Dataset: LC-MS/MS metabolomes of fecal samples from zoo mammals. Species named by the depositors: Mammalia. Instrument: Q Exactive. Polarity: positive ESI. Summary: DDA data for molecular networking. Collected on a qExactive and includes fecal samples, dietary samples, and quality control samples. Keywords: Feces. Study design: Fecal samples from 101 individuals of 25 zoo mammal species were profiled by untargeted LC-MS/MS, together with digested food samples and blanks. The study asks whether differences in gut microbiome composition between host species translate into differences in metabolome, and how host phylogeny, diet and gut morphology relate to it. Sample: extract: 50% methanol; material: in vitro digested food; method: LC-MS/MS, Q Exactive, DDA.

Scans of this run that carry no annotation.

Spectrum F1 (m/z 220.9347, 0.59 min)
Trace:
90.9767, 110.0714, 161.0555, 179.0663, 179.0906, 202.8857
Minor:
62.9820, 82.9449, 86.9930, 177.0609
Major:
159.0505, 178.0647, 203.0520
Dominant:
160.0544

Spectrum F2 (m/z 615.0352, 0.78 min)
Minor:
116.9858, 134.9964, 143.0013, 228.0175, 272.0075, 299.1344, 317.0179, 404.9975
Major:
161.0121, 186.9913
Dominant:
205.0019, 223.0124, 248.9915, 267.0020

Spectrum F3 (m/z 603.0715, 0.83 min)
Trace:
203.0231, 247.0124, 303.0025, 393.0321, 411.0464
Minor:
161.0120, 223.0115, 321.0126, 404.9992
Major:
205.0020, 248.9917, 267.0024, 309.0118
Dominant:
291.0022

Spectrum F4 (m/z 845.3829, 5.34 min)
Trace:
71.0490, 293.1772, 317.1790, 327.1984, 329.1776, 335.1880, 386.2339, 387.2210, 479.2286, 508.2647, 654.9700
Minor:
489.2515
Major:
345.2099
Dominant:
507.2628

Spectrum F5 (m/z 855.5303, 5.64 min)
Trace:
429.2312, 448.2491, 466.2566, 483.2635, 855.5293
Minor:
488.2682
Dominant:
447.2458, 465.2524

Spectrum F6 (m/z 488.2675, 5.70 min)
Trace:
80.9460, 393.2102, 411.2194, 429.2319, 448.2451, 466.2555, 470.2571, 483.2622
Minor:
488.2683
Major:
447.2415
Dominant:
465.2523

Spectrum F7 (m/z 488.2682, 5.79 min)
Trace:
80.9478, 411.2212, 429.2316, 448.2440, 456.2450, 470.2548, 483.2621
Minor:
466.2548, 488.2674
Major:
447.2414
Dominant:
465.2523

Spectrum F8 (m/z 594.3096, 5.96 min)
Trace:
59.0034, 159.8385, 191.1107, 191.1612, 363.7325, 421.7620, 577.2963
Minor:
576.2985
Dominant:
594.3101

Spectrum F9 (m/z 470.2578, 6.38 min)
Trace:
80.9479, 429.2909, 430.2360, 434.2373, 435.2463, 448.2470, 452.2459
Minor:
411.2207, 465.2518, 470.2582
Major:
429.2314
Dominant:
447.2419

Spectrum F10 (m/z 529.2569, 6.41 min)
Trace:
409.1671, 423.1909, 427.1196, 428.1840, 445.1876, 465.2144
Minor:
299.1310, 371.1522, 399.1828, 417.1932, 447.1971
Major:
411.1824, 429.1913
Dominant:
427.1777

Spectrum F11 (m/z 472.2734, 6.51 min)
Trace:
80.9478, 395.2286, 413.2358, 432.2478, 450.2597, 454.2631, 467.2687
Minor:
472.2715
Major:
431.2458
Dominant:
449.2571

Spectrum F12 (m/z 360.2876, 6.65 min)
Major:
96.0888, 110.1045, 135.1167, 148.1201, 150.1358, 162.1358, 216.1826, 248.1723
Dominant:
81.0699, 95.0855, 109.1011, 136.1201, 249.1752, 360.2879

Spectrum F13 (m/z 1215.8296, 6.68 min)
Trace:
413.2364, 432.2503, 450.2598, 473.2762, 490.2847, 805.5281
Minor:
431.2465, 467.2679, 472.2733, 824.5419
Major:
449.2571
Dominant:
823.5386

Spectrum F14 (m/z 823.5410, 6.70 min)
Trace:
357.2789, 395.2275, 413.2359, 415.2815, 432.2529, 450.2604, 468.2703, 490.2820, 823.5327
Minor:
467.2679, 472.2731
Major:
431.2523, 431.2715
Dominant:
449.2569

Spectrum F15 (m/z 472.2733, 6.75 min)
Trace:
395.2295, 431.1902, 432.2521, 436.2534, 437.2636, 450.2609, 454.2603, 468.2727
Minor:
80.9479, 413.2354, 467.2682, 472.2719
Major:
431.2451
Dominant:
449.2573

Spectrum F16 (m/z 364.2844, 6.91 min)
Minor:
58.0261, 62.8884
Major:
185.0424, 276.8643, 294.8742
Dominant:
203.0527

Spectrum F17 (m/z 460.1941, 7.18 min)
Trace:
59.0619, 158.9294, 337.1190, 355.1283, 392.1484
Minor:
373.1372, 409.1558, 414.1616
Dominant:
391.1460

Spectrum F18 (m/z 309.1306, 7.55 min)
Trace:
90.9767, 203.8951, 210.9218, 222.9056, 239.9179, 246.8703, 254.2026
Minor:
202.8954, 238.9167, 243.9221, 244.9229
Major:
221.9057, 309.1303
Dominant:
220.9059

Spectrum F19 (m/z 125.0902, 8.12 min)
Trace:
84.0443, 84.0635, 107.0605
Major:
83.0604
Dominant:
125.0905

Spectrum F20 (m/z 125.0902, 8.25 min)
Trace:
107.0603
Major:
83.0603
Dominant:
125.0906

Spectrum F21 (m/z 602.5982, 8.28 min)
Trace:
58.8948, 170.1301, 192.1846, 238.9952, 245.2733, 281.1896, 308.2914, 438.5330
Minor:
321.3268
Major:
295.3105
Dominant:
602.5978

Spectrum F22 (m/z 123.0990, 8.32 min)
Minor:
83.0604
Dominant:
82.0651

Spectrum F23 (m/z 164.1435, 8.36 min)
Trace:
122.0964, 124.0951
Minor:
124.0868
Dominant:
123.0916, 164.1434

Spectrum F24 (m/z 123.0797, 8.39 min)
Dominant:
82.0652

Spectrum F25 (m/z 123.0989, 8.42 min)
Dominant:
82.0651

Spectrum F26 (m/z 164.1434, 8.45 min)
Trace:
122.0962, 124.0951
Minor:
124.0868
Dominant:
123.0916, 164.1434

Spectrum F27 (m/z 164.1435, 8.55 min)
Trace:
122.0963, 124.0869, 124.0952
Major:
164.1434
Dominant:
123.0916

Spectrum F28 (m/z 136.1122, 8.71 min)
Trace:
121.0885
Dominant:
136.1121

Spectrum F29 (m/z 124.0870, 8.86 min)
Minor:
82.0651
Dominant:
124.0870

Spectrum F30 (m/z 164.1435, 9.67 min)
Trace:
124.0952, 147.9634
Major:
164.1434
Dominant:
123.0916
